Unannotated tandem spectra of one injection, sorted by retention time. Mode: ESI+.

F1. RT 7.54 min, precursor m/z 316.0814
#Peak m/z	rel_int
166.972	46
167.967	40
167.993	30
181.005	35
199.968	62
204.087	38
213.158	38
225.088	40
227.043	43
233.021	70
250.078	33
260.021	999
261.022	234
262.017	70
262.064	37
269.028	42
273.129	70
303.067	46
304.139	40
304.162	33
314.218	39
316.084	181

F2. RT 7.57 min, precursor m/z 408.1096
#Peak m/z	rel_int
195.051	84
195.078	35
209.096	38
211.112	100
222.102	34
226.064	39
226.098	106
227.107	67
240.116	118
241.121	252
242.130	999
243.133	77
247.053	33
251.101	36
271.045	37
283.068	82
286.035	46
302.043	34
328.237	37
346.226	34
393.091	45
408.107	912

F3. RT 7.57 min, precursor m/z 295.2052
#Peak m/z	rel_int
170.989	213
189.074	169
193.101	156
193.119	112
199.948	208
205.097	117
211.109	151
215.152	72
216.090	186
219.119	183
221.123	136
235.148	211
239.141	672
241.147	131
249.168	141
256.261	129
261.085	188
278.157	399
279.166	999
279.207	171
282.162	288
283.047	166

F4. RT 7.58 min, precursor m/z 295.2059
#Peak m/z	rel_int
167.993	841
172.119	282
182.068	253
197.094	188
197.948	464
204.904	315
207.084	227
207.117	269
208.985	123
211.113	165
215.179	250
219.175	149
225.111	247
236.167	211
237.122	243
239.144	999
240.149	292
278.158	114
279.162	587

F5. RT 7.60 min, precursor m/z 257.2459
#Peak m/z	rel_int
167.975	608
173.131	999
175.148	539
186.192	764
188.070	704
199.968	495
214.222	504
240.091	869
255.172	678

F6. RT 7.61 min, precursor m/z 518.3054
#Peak m/z	rel_int
188.143	571
188.179	47
189.145	79
221.070	49
228.100	104
232.088	49
249.088	62
254.118	176
256.060	45
310.179	536
311.186	178
313.170	63
336.198	148
361.233	41
391.208	69
392.207	51
412.269	59
414.242	999
415.240	205
440.259	102
485.264	46
518.299	94

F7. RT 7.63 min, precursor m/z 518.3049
#Peak m/z	rel_int
188.145	565
189.147	89
195.081	59
216.138	60
223.133	61
228.105	126
243.090	61
254.118	94
287.144	196
308.200	103
310.182	656
311.186	123
331.131	61
332.169	66
333.170	59
336.195	116
337.208	104
391.204	210
414.242	999
415.255	217
416.250	97
453.944	68

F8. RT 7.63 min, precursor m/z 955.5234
#Peak m/z	rel_int
192.007	27
263.236	27
271.203	19
349.280	19
420.208	19
443.261	22
450.174	23
453.089	23
454.421	20
489.243	26
535.225	24
540.287	20
550.507	22
573.276	22
592.498	21
643.332	21
683.701	19
702.427	20
825.046	21
837.229	25
906.566	25
955.525	999

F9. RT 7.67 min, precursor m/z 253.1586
#Peak m/z	rel_int
173.179	146
175.108	156
184.084	92
195.077	175
197.092	156
199.964	190
202.078	92
203.087	153
205.106	502
209.127	114
210.103	226
220.125	99
221.113	93
223.112	101
224.114	189
225.129	999
226.132	182
235.152	181
236.156	196
238.130	104
251.140	105
253.162	902

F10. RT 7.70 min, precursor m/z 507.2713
#Peak m/z	rel_int
173.102	28
186.040	38
196.117	26
232.015	27
241.190	23
249.113	127
250.119	29
258.998	40
305.198	25
307.193	24
359.184	26
360.181	25
393.015	27
425.983	114
427.979	27
428.015	23
447.190	26
466.330	39
478.231	23
492.203	23
505.394	27
507.272	999

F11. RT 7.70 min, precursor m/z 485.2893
#Peak m/z	rel_int
189.090	336
205.107	388
213.160	362
231.120	314
233.151	319
234.102	401
244.087	428
244.121	292
255.209	410
257.118	331
259.094	476
270.008	423
308.047	353
323.210	331
326.194	366
344.191	336
351.158	345
359.183	436
368.088	345
401.145	353
437.180	340
482.257	999

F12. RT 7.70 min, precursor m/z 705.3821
#Peak m/z	rel_int
173.132	30
184.077	29
243.113	32
280.137	34
295.224	33
299.255	312
311.259	275
359.202	33
362.212	30
403.167	28
504.175	35
535.461	30
535.495	31
536.493	67
549.508	31
561.483	48
562.510	64
563.516	40
625.339	35
626.323	34
703.454	35
705.383	999

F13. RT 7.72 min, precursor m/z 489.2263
#Peak m/z	rel_int
179.083	149
193.122	113
194.130	113
206.156	139
227.087	118
249.155	132
252.951	118
255.208	145
257.070	126
260.066	131
280.104	123
304.148	144
307.104	165
308.116	136
321.143	162
329.122	119
374.138	162
377.211	134
423.186	145
470.214	144
487.255	128
487.359	999

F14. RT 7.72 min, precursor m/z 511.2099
#Peak m/z	rel_int
226.894	80
245.016	72
245.096	81
248.081	98
259.005	77
259.106	84
260.010	63
261.094	78
288.223	91
332.180	90
341.176	109
342.167	143
347.152	67
359.158	84
374.253	84
377.149	80
389.240	79
391.159	177
505.343	64
509.278	130
509.439	93
511.209	999

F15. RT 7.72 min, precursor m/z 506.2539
#Peak m/z	rel_int
175.075	271
183.110	267
188.066	295
203.107	275
207.161	394
229.107	350
239.146	438
249.110	999
250.125	314
259.113	466
262.090	370
266.084	374
294.170	283
322.071	287
357.165	290
359.180	418
369.154	267
396.209	295
425.984	660
448.301	326
488.272	302
503.293	514

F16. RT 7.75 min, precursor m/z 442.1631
#Peak m/z	rel_int
193.098	71
207.988	189
226.125	70
231.112	188
232.984	106
235.000	115
245.026	125
278.006	588
279.005	86
280.002	120
287.148	67
311.164	65
313.097	109
327.100	226
328.369	63
360.085	999
360.274	75
361.092	324
362.084	87
377.198	65
381.178	79
442.162	208

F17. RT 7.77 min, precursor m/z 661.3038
#Peak m/z	rel_int
225.230	17
268.265	37
298.172	16
299.258	37
307.203	21
341.175	29
342.228	20
358.214	20
377.210	17
379.189	20
455.139	59
456.148	23
457.142	16
461.200	17
523.471	610
524.475	49
605.245	86
606.244	34
633.304	19
643.395	22
659.379	17
661.303	999

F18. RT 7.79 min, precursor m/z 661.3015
#Peak m/z	rel_int
207.214	26
282.280	48
284.294	25
299.257	45
335.265	26
343.148	25
362.356	30
364.366	26
374.295	36
378.340	27
382.336	27
418.233	25
424.733	43
455.135	51
522.491	32
523.470	999
523.567	28
523.610	25
524.478	144
536.861	26
645.401	31
661.303	558

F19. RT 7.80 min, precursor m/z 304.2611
#Peak m/z	rel_int
191.092	173
192.095	254
201.164	463
202.170	181
205.116	177
215.177	156
221.169	152
225.157	142
227.175	144
227.958	136
230.152	144
232.121	179
241.193	156
243.175	999
244.175	186
250.131	234
257.233	206
258.183	169
258.226	167
259.243	486
267.210	165
302.247	350

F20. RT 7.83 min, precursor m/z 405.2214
#Peak m/z	rel_int
190.037	53
192.951	47
195.085	43
214.918	57
221.092	57
222.116	44
234.102	61
243.168	45
249.129	999
250.127	63
259.242	57
262.132	42
271.138	50
274.068	44
309.174	54
312.149	49
323.124	46
325.152	42
327.177	958
328.176	267
402.403	53
403.252	43

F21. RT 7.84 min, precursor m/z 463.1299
#Peak m/z	rel_int
185.134	126
207.027	128
208.030	184
209.018	222
216.087	113
223.063	387
225.044	804
226.040	205
227.027	145
230.095	122
251.977	220
265.019	119
281.048	245
283.033	128
285.008	415
286.014	131
287.002	177
289.190	148
299.059	999
300.064	375
325.212	136
383.315	166

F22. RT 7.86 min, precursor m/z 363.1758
#Peak m/z	rel_int
200.062	95
202.081	112
203.086	194
210.181	83
215.084	462
216.089	122
218.111	105
230.107	101
231.116	999
232.125	372
233.119	162
241.091	121
245.093	101
248.153	117
252.184	94
268.298	137
269.304	126
272.139	86
273.138	82
330.152	123
360.368	105
361.259	194

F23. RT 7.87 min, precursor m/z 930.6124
#Peak m/z	rel_int
165.097	150
211.123	229
219.175	272
224.139	167
231.188	148
237.122	219
265.165	225
275.203	135
277.218	425
301.265	140
321.224	167
324.246	157
327.217	140
332.950	137
367.261	487
427.226	167
473.287	138
694.515	141
744.394	135
910.665	155
928.545	147
930.614	999

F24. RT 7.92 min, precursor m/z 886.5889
#Peak m/z	rel_int
219.175	138
221.145	91
233.192	291
237.132	151
255.140	210
277.216	158
299.162	138
309.196	89
321.228	103
327.200	95
353.211	83
367.261	337
368.263	205
485.291	84
591.266	143
608.257	114
609.269	516
610.264	194
707.406	220
708.392	273
759.330	99
886.587	999

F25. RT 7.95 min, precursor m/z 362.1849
#Peak m/z	rel_int
177.106	158
189.140	221
193.104	232
205.101	192
207.082	319
207.150	158
216.085	410
226.119	194
233.147	156
248.117	339
257.122	468
259.155	232
268.298	319
283.264	593
285.099	894
286.104	170
298.156	375
303.122	559
320.114	161
329.025	205
340.323	341
360.367	999

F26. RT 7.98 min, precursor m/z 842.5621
#Peak m/z	rel_int
177.146	299
211.110	457
221.141	668
225.129	281
237.130	691
247.128	243
255.137	609
277.306	281
286.071	278
299.169	583
304.104	316
311.289	583
323.237	510
325.004	346
351.195	261
357.201	281
367.285	618
368.267	486
499.282	267
760.342	287
838.471	346
842.562	999

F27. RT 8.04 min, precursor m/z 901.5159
#Peak m/z	rel_int
173.082	252
211.132	473
217.107	405
229.144	323
255.160	756
311.223	131
339.182	158
383.203	135
401.215	999
402.220	207
427.234	125
439.268	165
445.248	510
446.249	178
457.278	238
483.296	316
573.290	153
629.350	285
630.367	129
673.382	228
801.428	140
901.508	737

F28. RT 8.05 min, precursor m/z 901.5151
#Peak m/z	rel_int
173.093	228
184.079	143
211.133	729
212.137	162
218.109	320
221.084	149
229.144	255
255.157	499
255.225	149
256.165	442
291.068	147
345.157	269
357.187	382
401.220	999
445.237	300
457.289	215
458.288	211
483.307	336
629.352	242
673.379	400
898.551	140
901.507	669

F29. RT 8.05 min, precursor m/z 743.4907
#Peak m/z	rel_int
177.163	48
184.075	43
195.003	176
199.143	44
214.097	50
299.250	51
307.217	50
308.265	76
377.301	55
401.213	69
431.216	64
571.469	65
575.513	78
603.535	94
604.543	49
646.384	45
647.472	208
647.515	77
648.482	68
740.086	51
741.456	92
743.490	999

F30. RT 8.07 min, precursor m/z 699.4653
#Peak m/z	rel_int
174.143	22
229.144	18
286.246	32
299.256	154
300.260	111
301.265	27
307.255	25
308.264	49
309.271	23
509.459	35
510.155	19
510.469	20
536.463	19
537.489	32
557.448	37
562.523	50
595.314	18
604.451	19
657.435	20
683.451	18
697.383	18
699.465	999

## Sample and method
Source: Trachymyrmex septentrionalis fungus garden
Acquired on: maXis
Method: C18 reversed phase, ESI, maXis Q-TOF
Material: fungus garden
Extract: dichloromethane/methanol
Project: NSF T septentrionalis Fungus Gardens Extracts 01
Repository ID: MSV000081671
